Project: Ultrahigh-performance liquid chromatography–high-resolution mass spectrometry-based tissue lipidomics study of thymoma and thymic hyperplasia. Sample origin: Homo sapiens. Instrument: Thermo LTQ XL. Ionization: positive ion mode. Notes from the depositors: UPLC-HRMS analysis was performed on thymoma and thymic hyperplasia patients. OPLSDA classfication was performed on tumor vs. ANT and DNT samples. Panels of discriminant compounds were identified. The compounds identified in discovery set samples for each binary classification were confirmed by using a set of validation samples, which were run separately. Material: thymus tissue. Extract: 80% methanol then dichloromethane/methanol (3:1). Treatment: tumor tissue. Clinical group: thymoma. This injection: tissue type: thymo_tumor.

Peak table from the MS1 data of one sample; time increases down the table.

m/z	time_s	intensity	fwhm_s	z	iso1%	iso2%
132.101	5	1.2e5	6	-	-	-
118.085	9	1.4e5	15	-	-	-
145.169	10	6.9e4	11	-	-	-
195.122	15	2.1e4	20	-	-	-
116.143	17	4.1e4	11	-	-	-
384.346	26	7.1e4	8	1	18	-
1185.107	28	2.9e4	4	-	-	-
218.138	30	1.0e5	4	-	-	-
248.149	30	7.5e4	3	-	-	-
232.154	30	5.1e4	6	-	-	-
476.304	30	1.6e5	5	1	16	-
143.048	30	1.5e5	5	-	-	-
105.103	30	1.1e5	8	-	-	-
104.115	30	9.3e4	6	-	-	-
104.115	30	9.2e4	8	-	-	-
104.098	30	9.1e4	8	-	-	-
104.098	30	9.1e4	7	-	-	-
520.329	30	9.0e4	4	-	-	-
291.069	30	7.4e4	5	-	-	-
104.118	30	6.8e4	7	-	-	-
104.095	30	6.5e4	6	-	-	-
104.090	30	6.1e4	4	-	-	-
564.356	30	5.4e4	4	-	-	-
629.311	30	5.2e4	5	-	-	-
283.174	30	4.3e4	4	-	-	-
198.637	30	3.9e4	4	-	-	-
154.058	30	3.8e4	6	-	-	-
608.382	30	2.5e4	4	-	-	-
284.098	30	2.3e4	9	-	-	-
585.285	31	1.2e5	6	1	30	-
310.912	31	8.9e4	5	-	-	-
437.233	31	8.7e4	5	-	-	-
148.003	31	7.9e4	4	-	-	-
389.255	31	7.5e4	5	-	-	-
159.028	31	7.4e4	5	-	-	-
239.149	31	7.2e4	8	-	-	-
410.192	31	5.0e4	6	-	-	-
162.076	31	4.7e4	7	-	-	-
195.122	31	4.6e4	19	-	-	-
481.260	31	4.3e4	5	-	-	-
